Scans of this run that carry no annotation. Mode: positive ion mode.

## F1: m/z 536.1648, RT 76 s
tall (20-100%): m/z 149.0449 / 281.0507 / 299.0617 / 344.9742
medium (5-20%): m/z 128.9530 / 147.0661 / 221.0835 / 326.9659 / 341.0164 / 367.1942 / 407.0783 / 410.3967 / 415.0353 / 476.6901

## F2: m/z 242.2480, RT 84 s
tall (20-100%): m/z 169.1578 / 183.1132 / 196.1607 / 197.1216 / 198.1786 / 201.0739 / 224.2648 / 225.1663
medium (5-20%): m/z 129.0266 / 184.1757 / 185.0876 / 198.9768 / 214.0538 / 216.1268

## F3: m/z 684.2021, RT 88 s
tall (20-100%): m/z 341.0839 / 355.0577 / 429.2030
medium (5-20%): m/z 428.3542 / 661.9503 / 666.0335
short (0-5%): m/z 221.0618 / 267.1286 / 415.4734 / 445.2807 / 586.2687 / 598.7674 / 667.1790

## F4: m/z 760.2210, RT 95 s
tall (20-100%): m/z 267.1049 / 281.0833 / 282.0714 / 283.0422 / 301.1147 / 357.1208 / 430.1804 / 503.2645 / 504.4375 / 505.2290 / 724.6838 / 742.3204
medium (5-20%): m/z 221.2092 / 299.2950

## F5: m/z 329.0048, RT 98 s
tall (20-100%): m/z 250.9692 / 252.9962
medium (5-20%): m/z 175.0422 / 177.0090 / 244.8564 / 252.1302 / 268.9937 / 311.1618
short (0-5%): m/z 98.9581 / 166.9937 / 247.0386 / 285.1219 / 287.8478 / 312.3750

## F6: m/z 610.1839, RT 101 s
tall (20-100%): m/z 221.0838 / 355.0697
medium (5-20%): m/z 107.0008 / 116.9754 / 149.0438 / 183.0299 / 281.0502 / 285.0107 / 400.9837 / 415.0363

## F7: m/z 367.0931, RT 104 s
tall (20-100%): m/z 309.0865 / 340.1068 / 349.2579
medium (5-20%): m/z 222.0536 / 237.9321 / 247.0829 / 277.2516 / 279.2191 / 283.1873 / 307.0310 / 324.0101 / 331.3595 / 338.1286 / 350.1970

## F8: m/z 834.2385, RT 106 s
tall (20-100%): m/z 221.9944 / 281.0504 / 355.1009 / 356.1643 / 357.1409 / 504.0497 / 505.3426 / 549.9133 / 627.5919 / 747.4550 / 817.2029
medium (5-20%): m/z 250.9516 / 298.9651 / 816.1559

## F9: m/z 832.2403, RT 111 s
tall (20-100%): m/z 355.0842 / 503.1618
medium (5-20%): m/z 266.9557 / 281.0626 / 284.9615 / 324.9034 / 341.1223 / 415.1050 / 429.1724 / 667.3942 / 710.3997 / 745.3677 / 751.4503 / 815.3364

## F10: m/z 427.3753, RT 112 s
tall (20-100%): m/z 269.1623 / 287.2014 / 315.3237
medium (5-20%): m/z 111.0230 / 129.0020 / 185.0863 / 203.2355 / 328.8894 / 409.1177 / 410.1851
short (0-5%): m/z 343.2166

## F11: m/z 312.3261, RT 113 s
tall (20-100%): m/z 181.0744 / 183.0666 / 198.0598 / 236.2488 / 239.1483 / 241.0071 / 250.0099 / 253.2451 / 259.1334 / 268.2472 / 275.7723 / 284.2361 / 295.2525 / 309.9816

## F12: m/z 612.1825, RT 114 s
tall (20-100%): m/z 355.1313 / 356.1015 / 357.0623 / 594.6613
medium (5-20%): m/z 221.1809 / 284.9251 / 371.1962 / 512.9023 / 526.9589 / 552.0480 / 559.6582 / 568.0906 / 579.4942 / 595.2673

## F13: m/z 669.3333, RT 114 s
tall (20-100%): m/z 295.2749 / 477.2630 / 633.2656 / 650.7766 / 661.1436
medium (5-20%): m/z 327.2045 / 439.2179 / 529.1488 / 539.4398 / 561.1882 / 625.0414 / 626.1857 / 638.3223 / 651.9070

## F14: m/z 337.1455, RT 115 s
tall (20-100%): m/z 279.1319 / 319.2992
medium (5-20%): m/z 123.0603 / 149.0036 / 165.1223 / 191.1392 / 211.0175 / 241.2325 / 243.2331 / 248.1389 / 265.1661 / 277.9673 / 289.1844 / 310.3273

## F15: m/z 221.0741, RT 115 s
tall (20-100%): m/z 161.1558 / 175.1815 / 178.1854 / 193.1793 / 203.1723
medium (5-20%): m/z 97.0265 / 107.0718 / 109.0769 / 152.1013 / 157.9132 / 161.9222 / 165.0414 / 179.1965 / 179.9295

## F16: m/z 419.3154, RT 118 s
tall (20-100%): m/z 126.9918 / 261.1703 / 275.0479 / 359.0235 / 384.3611 / 401.1836 / 402.1349
medium (5-20%): m/z 84.9907 / 148.9836 / 262.9295 / 372.3715 / 379.2257 / 383.3408 / 397.2703

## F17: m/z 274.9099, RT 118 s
tall (20-100%): m/z 127.9836 / 144.9343 / 150.9688 / 174.9726 / 215.8041 / 234.9577 / 245.0851 / 256.0631 / 257.1750
medium (5-20%): m/z 80.9128 / 120.8941 / 124.0466 / 174.1476 / 231.1279

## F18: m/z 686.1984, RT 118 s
tall (20-100%): m/z 357.2317 / 429.1408 / 430.2124 / 431.1937
medium (5-20%): m/z 206.9645 / 266.9622 / 341.0532 / 342.1449 / 355.0163 / 356.1435 / 524.4471 / 602.3321 / 610.4471 / 668.6051

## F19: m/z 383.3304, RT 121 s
tall (20-100%): m/z 247.2716 / 322.8757 / 327.3142 / 365.1791
medium (5-20%): m/z 157.1002 / 211.1454 / 283.3476 / 285.0175 / 298.1155 / 312.1391 / 323.9815 / 341.9724 / 347.1487 / 366.2144

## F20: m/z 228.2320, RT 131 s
tall (20-100%): m/z 128.8601 / 193.0908 / 210.0546 / 211.1603
medium (5-20%): m/z 102.1371 / 103.0109 / 167.1722 / 168.1074 / 182.1213 / 183.1936 / 183.8269 / 186.1487 / 186.9593 / 192.1937

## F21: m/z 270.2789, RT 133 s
tall (20-100%): m/z 128.9422 / 252.1575 / 253.1994
medium (5-20%): m/z 142.0031 / 143.1157 / 191.0509 / 206.8979 / 210.1502 / 224.2039 / 225.2624 / 226.9828 / 229.0735 / 235.0876 / 254.1923

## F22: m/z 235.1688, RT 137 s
tall (20-100%): m/z 123.0329 / 129.0281 / 179.1801 / 217.2598
medium (5-20%): m/z 81.0909 / 120.1060 / 121.0998 / 122.0362 / 137.1318 / 159.1971 / 165.2069 / 177.1967 / 191.1879 / 218.2065

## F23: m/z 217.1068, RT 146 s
tall (20-100%): m/z 155.0785 / 173.0394 / 174.0712 / 199.0830
medium (5-20%): m/z 88.0589 / 111.0301 / 127.0040 / 129.0331 / 139.0344 / 161.0253 / 199.9565
short (0-5%): m/z 130.0568 / 156.9988 / 175.1742

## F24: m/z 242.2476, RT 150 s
tall (20-100%): m/z 188.1676 / 224.1554 / 225.2659
medium (5-20%): m/z 114.9140 / 126.0612 / 140.0030 / 162.9778 / 184.8918 / 197.9876 / 199.0078 / 201.0761 / 206.1910 / 208.1769 / 226.0211

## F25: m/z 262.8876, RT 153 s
tall (20-100%): m/z 142.9383 / 164.9203 / 262.8876
short (0-5%): m/z 245.2265

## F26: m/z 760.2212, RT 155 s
tall (20-100%): m/z 281.0771 / 282.1164 / 299.0340 / 341.1163 / 355.0676 / 429.1744 / 431.1320 / 503.1992 / 504.2341 / 505.2211
medium (5-20%): m/z 283.1555 / 575.8917 / 606.6756 / 743.1187

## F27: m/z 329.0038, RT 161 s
tall (20-100%): m/z 250.9513 / 252.9720 / 311.2498 / 312.1973
medium (5-20%): m/z 98.9863 / 174.9999 / 176.9861 / 241.1280 / 254.0142 / 256.2929 / 269.1646 / 283.2127 / 284.2531 / 297.2905

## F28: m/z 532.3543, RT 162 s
tall (20-100%): m/z 375.1717 / 431.2339 / 487.2967
medium (5-20%): m/z 532.3549
short (0-5%): m/z 319.1089

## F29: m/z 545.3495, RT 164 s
tall (20-100%): m/z 527.4042 / 536.7604
medium (5-20%): m/z 307.2211 / 351.2636 / 373.2727 / 395.4148 / 406.2864 / 457.4226 / 482.4455 / 489.4033 / 500.3881 / 509.4788 / 523.2712 / 528.4897

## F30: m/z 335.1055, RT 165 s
tall (20-100%): m/z 159.9534 / 175.9886 / 217.0179 / 317.0813
medium (5-20%): m/z 219.9863

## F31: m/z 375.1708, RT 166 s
tall (20-100%): m/z 263.0464 / 319.1089 / 375.1717

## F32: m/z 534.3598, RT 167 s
tall (20-100%): m/z 376.1748 / 377.1776 / 432.2370 / 433.2401 / 489.3027
medium (5-20%): m/z 375.1707 / 488.2980 / 534.3588
short (0-5%): m/z 320.1135 / 321.1144 / 431.2342

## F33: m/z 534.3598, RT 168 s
tall (20-100%): m/z 488.4139 / 489.3506
medium (5-20%): m/z 432.3019 / 433.2813
short (0-5%): m/z 487.4728

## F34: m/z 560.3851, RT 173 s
tall (20-100%): m/z 497.4032 / 515.3235 / 542.4285 / 543.4233 / 552.0585
medium (5-20%): m/z 367.1878 / 479.3783 / 487.4295 / 525.1456 / 537.1268 / 549.4406 / 551.1930
short (0-5%): m/z 291.1261 / 453.3460

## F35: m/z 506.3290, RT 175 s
tall (20-100%): m/z 376.1750 / 377.1778 / 433.2401
medium (5-20%): m/z 319.1085 / 320.1121 / 321.1148 / 375.1716 / 432.2345
short (0-5%): m/z 387.1717

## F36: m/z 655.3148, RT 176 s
tall (20-100%): m/z 313.1194 / 369.1820 / 543.1899 / 599.2521 / 655.3145
medium (5-20%): m/z 181.0258 / 283.1088 / 487.1275

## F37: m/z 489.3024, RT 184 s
tall (20-100%): m/z 376.1745 / 377.1775 / 433.2402
medium (5-20%): m/z 320.1112 / 321.1150 / 375.1719 / 432.2356
short (0-5%): m/z 133.0853 / 415.2033

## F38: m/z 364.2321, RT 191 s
tall (20-100%): m/z 301.0939 / 308.1164 / 346.2879
medium (5-20%): m/z 96.9968 / 115.0287 / 123.0763 / 155.0052 / 157.0389 / 168.9579 / 251.1158 / 267.0933 / 290.1216 / 307.3147 / 319.1765

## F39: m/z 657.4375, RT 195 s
tall (20-100%): m/z 171.1261 / 601.3291
medium (5-20%): m/z 545.4358 / 575.2616 / 600.2849 / 640.2595 / 657.4378
short (0-5%): m/z 369.3347 / 411.2924 / 569.4910 / 572.0328 / 591.3351 / 602.4155

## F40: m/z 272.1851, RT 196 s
tall (20-100%): m/z 104.9920 / 166.0974 / 197.0794 / 198.0812 / 215.0875 / 239.9908 / 255.1249
medium (5-20%): m/z 158.8252

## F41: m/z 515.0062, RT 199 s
tall (20-100%): m/z 104.9918 / 186.9952 / 268.9981
medium (5-20%): m/z 253.1447 / 383.2029 / 441.2443 / 455.2572
short (0-5%): m/z 165.9317 / 241.2212 / 242.9537 / 260.2121 / 283.7978 / 367.2390 / 447.3638

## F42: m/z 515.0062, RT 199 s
tall (20-100%): m/z 367.2708 / 383.1420 / 427.3285 / 433.0130 / 441.2906 / 455.3922 / 497.3986
medium (5-20%): m/z 253.0939 / 295.2019 / 309.1635 / 311.1870 / 325.1718 / 349.2189 / 397.3758

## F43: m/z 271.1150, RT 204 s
tall (20-100%): m/z 123.0416 / 128.9535 / 140.1427 / 197.0779 / 271.1139
medium (5-20%): m/z 118.8914 / 137.0563 / 147.0793 / 147.0888 / 159.1690 / 211.9650 / 253.7399 / 261.2680

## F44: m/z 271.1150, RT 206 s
tall (20-100%): m/z 112.9865 / 123.1030 / 139.1059 / 140.0673 / 167.1183 / 171.0901 / 197.0523 / 225.2220 / 253.1494 / 254.2017
medium (5-20%): m/z 124.9657 / 136.9689 / 160.1193 / 239.1609

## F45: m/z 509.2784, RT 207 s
tall (20-100%): m/z 176.0562 / 356.1100 / 379.1387 / 447.0895 / 453.3462 / 477.3435 / 478.1339 / 489.1558 / 489.9365 / 491.2129 / 492.2084 / 500.4684
medium (5-20%): m/z 278.1772 / 360.2263

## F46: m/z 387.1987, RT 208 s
tall (20-100%): m/z 137.0213 / 183.0795 / 195.1202 / 235.0042 / 248.1424 / 255.1947 / 276.0521 / 313.3184 / 331.1526 / 351.2922 / 369.0956
medium (5-20%): m/z 170.9421 / 343.0569 / 355.0724

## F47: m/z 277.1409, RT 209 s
tall (20-100%): m/z 165.1007 / 203.0991 / 235.2704 / 249.1493 / 255.2166 / 259.2396 / 260.1211
medium (5-20%): m/z 159.1634 / 183.2257 / 189.2231 / 218.0620 / 233.0287 / 241.3064 / 246.1009

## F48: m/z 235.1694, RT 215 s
tall (20-100%): m/z 179.1882 / 217.0872
medium (5-20%): m/z 128.9064 / 135.1068 / 138.8598 / 165.1815 / 175.1053 / 189.0262 / 218.1125
short (0-5%): m/z 113.0879 / 144.1716 / 193.1080 / 207.2145 / 226.2885

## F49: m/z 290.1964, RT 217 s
tall (20-100%): m/z 227.1943 / 272.3005 / 273.1997
medium (5-20%): m/z 111.0679 / 123.0043 / 155.1689 / 169.1114 / 185.9563 / 189.2104 / 218.0732 / 219.0884 / 230.1763 / 231.1072 / 254.1911

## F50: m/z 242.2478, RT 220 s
tall (20-100%): m/z 242.2476
short (0-5%): m/z 100.1136 / 102.0914 / 126.1413 / 144.8979

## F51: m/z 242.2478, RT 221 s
tall (20-100%): m/z 140.1410 / 197.1446 / 201.0369 / 224.1988 / 225.2283
medium (5-20%): m/z 58.0858 / 109.1137 / 141.0877 / 168.2089 / 183.1944 / 196.1793 / 199.1887 / 215.0594 / 226.0108

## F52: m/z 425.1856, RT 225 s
tall (20-100%): m/z 367.1820 / 407.2663
medium (5-20%): m/z 140.1649 / 393.1471 / 408.1051 / 416.8790
short (0-5%): m/z 173.2100 / 254.2722 / 281.2657 / 308.2422 / 350.2655 / 365.2952 / 381.3705 / 389.7365

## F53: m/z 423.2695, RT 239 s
tall (20-100%): m/z 271.2442 / 283.2415 / 326.2929 / 329.2830 / 349.1588 / 363.1477 / 365.2943 / 377.2816 / 405.3741 / 414.8143
medium (5-20%): m/z 209.2370 / 347.0232 / 366.3440 / 406.2423

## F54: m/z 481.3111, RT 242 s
tall (20-100%): m/z 387.1722 / 472.9977
medium (5-20%): m/z 157.0210 / 369.2585 / 405.2946 / 420.9653 / 423.2328 / 425.1555 / 463.2896 / 464.3870
short (0-5%): m/z 181.1121 / 266.0648 / 426.1247 / 429.3443

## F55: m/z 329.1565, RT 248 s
tall (20-100%): m/z 136.9920 / 183.0279 / 197.0798 / 255.1524
medium (5-20%): m/z 122.9936 / 139.0574 / 181.0293 / 195.0709 / 239.1635 / 250.9987 / 252.9878 / 269.1860 / 311.2146 / 312.2803

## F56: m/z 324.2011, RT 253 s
tall (20-100%): m/z 99.1108 / 99.8506 / 109.9510 / 167.8159 / 175.7990 / 247.1729 / 267.1198 / 274.2971 / 286.3438 / 289.1763

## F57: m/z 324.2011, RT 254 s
tall (20-100%): m/z 193.1334 / 251.2769 / 265.1885 / 306.2069 / 307.2472 / 308.3705
medium (5-20%): m/z 141.0672 / 237.0878 / 279.2543 / 281.1825 / 288.2162 / 289.1500 / 290.2752 / 292.3072

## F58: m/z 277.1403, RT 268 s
tall (20-100%): m/z 219.1662 / 231.2213 / 241.2206 / 259.1560 / 260.1601
medium (5-20%): m/z 133.1642 / 137.0079 / 159.1981 / 181.0530 / 203.0066 / 217.1986 / 221.1257 / 235.2512 / 242.2189

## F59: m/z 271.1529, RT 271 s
tall (20-100%): m/z 113.0483 / 138.9615 / 171.0710 / 183.0737 / 197.0628 / 211.1593 / 215.0063 / 253.1437
medium (5-20%): m/z 138.0515 / 140.1110 / 181.1650 / 199.1309 / 239.0910 / 254.1395

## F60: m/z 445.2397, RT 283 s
tall (20-100%): m/z 181.0129 / 195.0591 / 253.1137 / 311.2197 / 313.2054 / 371.2252 / 385.2816 / 429.1155
medium (5-20%): m/z 122.9176 / 137.0236 / 237.1455 / 239.1654 / 255.1432 / 327.3318

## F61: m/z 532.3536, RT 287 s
tall (20-100%): m/z 375.1712 / 431.2334
medium (5-20%): m/z 319.1086

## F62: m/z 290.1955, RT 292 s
tall (20-100%): m/z 255.1965 / 272.2012 / 273.1600
medium (5-20%): m/z 127.0847 / 169.0490 / 170.0885 / 171.0696 / 184.9605 / 227.0461 / 245.1311 / 274.2251
short (0-5%): m/z 216.1975 / 237.1297 / 263.2109

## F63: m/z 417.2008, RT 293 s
tall (20-100%): m/z 269.1968 / 329.2480 / 354.1994 / 372.1953 / 373.1891 / 385.2790 / 399.3839 / 400.2484 / 408.7070
medium (5-20%): m/z 209.1414 / 287.1955 / 297.3421 / 317.6673 / 319.2013

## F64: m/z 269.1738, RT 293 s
tall (20-100%): m/z 109.1007 / 123.1164 / 163.1477 / 165.1633 / 209.1532 / 269.1706
medium (5-20%): m/z 105.0331 / 139.0751 / 153.0910 / 181.1582 / 195.0996 / 205.1583 / 233.1533 / 251.1630

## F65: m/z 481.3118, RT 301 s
tall (20-100%): m/z 387.3299 / 405.2569 / 423.3128 / 463.2560
medium (5-20%): m/z 123.0087 / 157.0645 / 215.2046 / 369.2652 / 421.3282 / 464.3305 / 465.2427
short (0-5%): m/z 137.0275 / 181.1696 / 323.2863

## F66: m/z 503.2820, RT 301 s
tall (20-100%): m/z 195.0990 / 253.1408 / 311.1825 / 429.2452 / 503.2794
medium (5-20%): m/z 181.0835 / 197.1144 / 239.1248 / 297.1667 / 369.2242 / 371.2065 / 443.2974
short (0-5%): m/z 137.0573 / 355.2081

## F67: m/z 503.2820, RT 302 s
tall (20-100%): m/z 194.9861 / 253.0999 / 311.1440 / 369.1884 / 371.1235 / 429.2197 / 443.2648
medium (5-20%): m/z 136.9369 / 181.0450 / 239.1244 / 255.0349 / 297.2091 / 365.2700 / 383.2645

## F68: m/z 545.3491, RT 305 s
tall (20-100%): m/z 223.2209 / 237.1420 / 353.3114 / 411.4044 / 413.2364 / 425.2196 / 429.2909 / 461.2537 / 487.3362 / 500.4340 / 518.8718 / 527.2126 / 528.2164 / 537.3488

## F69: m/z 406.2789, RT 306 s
tall (20-100%): m/z 304.1314 / 325.1748 / 343.2103
medium (5-20%): m/z 225.0976 / 305.1540 / 309.2897 / 361.2712 / 388.2541
short (0-5%): m/z 122.9613 / 167.0117 / 389.2597

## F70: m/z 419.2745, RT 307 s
tall (20-100%): m/z 274.9910 / 292.2966 / 361.3179 / 363.3287 / 374.3388 / 401.4952
medium (5-20%): m/z 127.0372 / 293.3029 / 317.3935 / 320.3592 / 334.2179 / 345.4131 / 356.2736 / 358.3643

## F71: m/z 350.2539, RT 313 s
tall (20-100%): m/z 292.3014 / 293.2737 / 332.3447 / 333.4018
medium (5-20%): m/z 113.1191 / 194.0921 / 208.2203 / 210.1688 / 223.2401 / 240.1302 / 250.3047 / 276.2635 / 305.2676 / 335.2562

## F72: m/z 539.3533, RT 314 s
tall (20-100%): m/z 215.1290 / 445.2650 / 463.3030 / 481.3019
medium (5-20%): m/z 123.0758 / 156.9164 / 181.1361 / 409.4202 / 411.3087 / 465.5395 / 479.3785 / 507.2544 / 521.3899 / 522.2894

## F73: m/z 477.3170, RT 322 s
tall (20-100%): m/z 358.3154 / 378.3524 / 383.2418 / 401.3648 / 414.4636 / 417.3582 / 419.2558 / 421.2798 / 432.2870 / 459.3576 / 460.3032 / 469.2341
medium (5-20%): m/z 269.1459 / 295.3246

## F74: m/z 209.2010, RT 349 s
tall (20-100%): m/z 123.0904 / 148.9918 / 191.1033
medium (5-20%): m/z 109.1005 / 135.0375 / 151.0655 / 153.0048 / 163.1399 / 173.1675 / 181.1471
short (0-5%): m/z 113.0591 / 133.0833 / 167.0954 / 192.1485

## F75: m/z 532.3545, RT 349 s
tall (20-100%): m/z 375.1714 / 431.2333
medium (5-20%): m/z 319.1087
short (0-5%): m/z 487.2966

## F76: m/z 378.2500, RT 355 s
tall (20-100%): m/z 292.2015 / 360.2275
medium (5-20%): m/z 332.2324
short (0-5%): m/z 304.2011

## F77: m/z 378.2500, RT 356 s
tall (20-100%): m/z 292.2422 / 360.2600
medium (5-20%): m/z 361.2633

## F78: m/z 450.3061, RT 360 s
tall (20-100%): m/z 387.3213 / 392.3131 / 394.1371 / 395.1493 / 432.2829 / 433.3428
medium (5-20%): m/z 123.0744 / 139.1724 / 292.1949 / 365.1607 / 386.4434 / 391.2631 / 393.1400 / 405.3849

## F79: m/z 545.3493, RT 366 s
tall (20-100%): m/z 237.0966 / 295.1445 / 297.2319 / 353.2614 / 355.1584 / 369.2311 / 407.3006 / 411.3011 / 413.2802 / 429.3374 / 471.3713 / 510.3808 / 527.1765 / 528.1915

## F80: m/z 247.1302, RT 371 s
tall (20-100%): m/z 149.0508 / 201.1406 / 219.1160 / 229.1417
medium (5-20%): m/z 123.0356 / 123.9757 / 125.0051 / 135.1180 / 187.0026 / 189.1673 / 191.2177 / 203.0840 / 205.1072 / 230.1928

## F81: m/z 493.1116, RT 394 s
tall (20-100%): m/z 293.2235 / 392.4286 / 393.3312 / 433.2958 / 435.3429 / 448.4183 / 474.3627 / 475.2713 / 476.2122 / 484.5923
medium (5-20%): m/z 292.0317 / 307.1971 / 394.3179 / 430.3235

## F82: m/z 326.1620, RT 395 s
tall (20-100%): m/z 308.2621 / 326.1668
medium (5-20%): m/z 219.0075 / 243.0759 / 251.0384 / 290.1917 / 309.1468
short (0-5%): m/z 137.0871 / 268.1289 / 280.1935 / 281.1992 / 291.0797 / 294.2691 / 298.2354

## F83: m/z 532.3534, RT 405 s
tall (20-100%): m/z 375.1712 / 431.2332 / 487.2962
medium (5-20%): m/z 532.3547
short (0-5%): m/z 319.1076

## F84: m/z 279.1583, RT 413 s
tall (20-100%): m/z 205.0341 / 243.1622 / 261.1696 / 262.1788 / 279.1566
medium (5-20%): m/z 123.1188 / 137.0581 / 148.9953 / 151.1236 / 221.1131 / 223.2065 / 233.2226 / 244.2045 / 251.2113

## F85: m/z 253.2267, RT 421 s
tall (20-100%): m/z 217.1724 / 235.1124
medium (5-20%): m/z 137.0639 / 193.0152 / 195.1361 / 197.0927 / 207.1367 / 211.1058 / 225.1557 / 236.1717
short (0-5%): m/z 111.0641 / 122.9797 / 177.1462 / 179.1888

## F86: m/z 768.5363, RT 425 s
tall (20-100%): m/z 376.2661 / 393.4125 / 465.3514 / 481.4641 / 485.4819 / 681.5276 / 683.8766 / 708.3848 / 709.0306 / 725.0679 / 741.7419 / 750.6858 / 751.7164 / 756.8705

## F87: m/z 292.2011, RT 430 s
tall (20-100%): m/z 209.0780 / 257.1866 / 274.1880 / 275.1703
medium (5-20%): m/z 180.2022 / 184.1537 / 210.0735 / 239.2716
short (0-5%): m/z 156.0270 / 163.1004 / 170.0657 / 194.1996 / 208.1447 / 219.1716

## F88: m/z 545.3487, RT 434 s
tall (20-100%): m/z 170.1275 / 376.2572 / 457.4080 / 471.4313 / 485.4462 / 486.2223 / 502.2032 / 509.5771 / 510.4409 / 527.3629
medium (5-20%): m/z 353.2870 / 429.3735 / 460.7859 / 487.4232

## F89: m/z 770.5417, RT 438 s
tall (20-100%): m/z 395.2286 / 509.4538 / 531.3494 / 563.3062 / 579.4863 / 640.5382 / 642.0252 / 672.5623 / 678.6224 / 697.2213 / 748.0694 / 752.4770 / 753.5802 / 758.9079

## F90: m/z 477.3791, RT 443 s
tall (20-100%): m/z 102.0792 / 376.3361 / 377.3602 / 378.3625
medium (5-20%): m/z 459.4108 / 460.3806
short (0-5%): m/z 364.4308 / 365.3591 / 417.4015

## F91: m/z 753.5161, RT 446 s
tall (20-100%): m/z 376.2591 / 377.2614 / 378.2647
short (0-5%): m/z 95.9005 / 173.2257 / 239.8189 / 277.9448 / 329.9146 / 524.7050 / 579.6454 / 638.0635

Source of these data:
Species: Homo sapiens
Acquired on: LTQ Orbitrap Velos
Material: Calu-3 2B4 cells
Time: 12 hours
Treatment: MERS-CoV delta16 mutant infection
Method: lipidomics, positive mode
Data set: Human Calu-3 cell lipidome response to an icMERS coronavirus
